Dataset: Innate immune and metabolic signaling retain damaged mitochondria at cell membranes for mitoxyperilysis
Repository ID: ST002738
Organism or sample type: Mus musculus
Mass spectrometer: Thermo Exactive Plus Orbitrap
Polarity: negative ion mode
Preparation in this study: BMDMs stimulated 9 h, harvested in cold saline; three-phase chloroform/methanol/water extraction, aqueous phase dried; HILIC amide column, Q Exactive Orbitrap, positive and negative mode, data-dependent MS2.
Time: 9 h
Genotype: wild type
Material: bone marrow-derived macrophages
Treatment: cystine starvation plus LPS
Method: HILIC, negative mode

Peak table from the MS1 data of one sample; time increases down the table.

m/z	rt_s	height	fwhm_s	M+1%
281.2484	285	4.2e5	18	17
229.0386	285	2.2e5	15	6
334.2056	285	1.3e5	13	-
197.0585	285	1.1e5	10	-
175.0111	285	4.5e4	13	-
199.0555	285	3.9e4	10	-
94.9904	285	3.2e4	10	-
269.2483	287	2.6e5	15	15
138.0196	287	1.7e5	20	5
182.9885	287	1.4e5	18	-
140.9863	287	1.3e5	18	-
112.9856	287	1.2e5	33	-
173.0141	287	7.8e4	10	-
135.0451	287	3.5e4	25	-
669.4378	287	3.2e4	13	-
121.0295	290	3.9e5	15	-
185.0125	290	8.8e4	18	-
539.5035	290	4.3e4	15	42
286.0750	290	4.0e4	15	-
253.2171	292	1.1e5	18	20
511.4723	292	7.8e4	13	29
325.1421	292	7.0e4	15	15
233.0275	292	6.3e4	28	12
187.0611	292	3.6e4	13	-
327.2327	292	3.5e4	15	-
427.2381	292	3.2e4	10	-
155.0462	295	5.9e5	10	-
146.9660	295	3.2e5	20	-
165.0227	295	2.3e5	18	4
241.2171	295	1.5e5	18	15
267.1114	295	6.6e4	13	-
119.9760	295	3.7e4	25	-
158.8708	295	3.4e4	20	-
294.1301	295	3.3e4	10	-
179.0746	295	3.2e4	23	-
119.9469	295	3.2e4	23	-
341.1372	300	4.2e5	13	12
341.1734	300	9.8e4	23	14
368.1560	300	7.1e4	13	14
305.1602	300	5.1e4	10	-
295.0951	300	3.8e4	10	-
227.2016	302	6.4e5	18	11
355.1527	305	4.9e4	13	-
401.1759	305	3.7e4	13	-
199.1702	307	6.0e5	17	10
426.1979	307	2.3e5	10	-
399.1788	307	1.0e5	13	-
426.2342	307	7.5e4	23	-
457.2204	307	3.9e4	7	-
231.1236	312	8.1e5	7	-
155.0714	312	7.5e5	12	-
197.0819	312	7.3e5	14	-
113.0245	312	7.0e5	9	-
241.9962	312	6.3e5	9	-
113.0608	312	6.3e5	9	-
211.1340	312	6.3e5	12	-
213.1131	312	5.5e5	9	-
255.1964	312	5.5e5	16	-
187.0611	312	5.5e5	14	-
227.1651	312	5.2e5	9	-
169.1234	312	4.8e5	14	-
141.0556	312	4.7e5	12	-
79.9570	312	4.7e5	9	-
213.0765	312	4.6e5	12	-
183.1391	312	4.2e5	14	-
273.1338	312	3.4e5	9	-
241.1079	312	3.3e5	16	-
167.0713	312	3.0e5	19	-
223.0280	312	2.5e5	14	-
267.0905	314	8.5e5	9	-
157.0507	314	8.4e5	14	-
484.2756	314	8.3e5	9	-
215.0925	314	7.3e5	14	-
239.0594	314	7.0e5	14	-
243.1234	314	6.8e5	9	-
112.0404	314	6.5e5	7	-
171.0662	314	6.4e5	9	-
229.1444	314	6.2e5	14	-
281.2483	314	5.5e5	36	-
269.1394	314	5.3e5	9	-
265.0747	314	5.2e5	19	-
101.0244	314	4.8e5	14	-
111.0087	314	4.8e5	12	-
179.0350	314	4.8e5	14	-
93.0345	314	4.8e5	14	-
461.2486	314	4.6e5	7	-
143.0348	314	3.9e5	14	-
111.0452	314	3.7e5	9	-
189.1132	314	3.5e5	9	-
202.0545	314	3.5e5	9	-
227.0925	314	3.3e5	9	-
151.0400	314	3.2e5	12	-
75.0084	314	3.1e5	29	-
233.1545	314	2.5e5	36	-
71.0134	314	2.4e5	21	-
287.1876	314	2.2e5	14	-
812.5485	317	8.8e5	9	-
847.5754	317	8.4e5	7	66
869.5238	317	6.9e5	7	-
334.1331	317	6.1e5	9	-
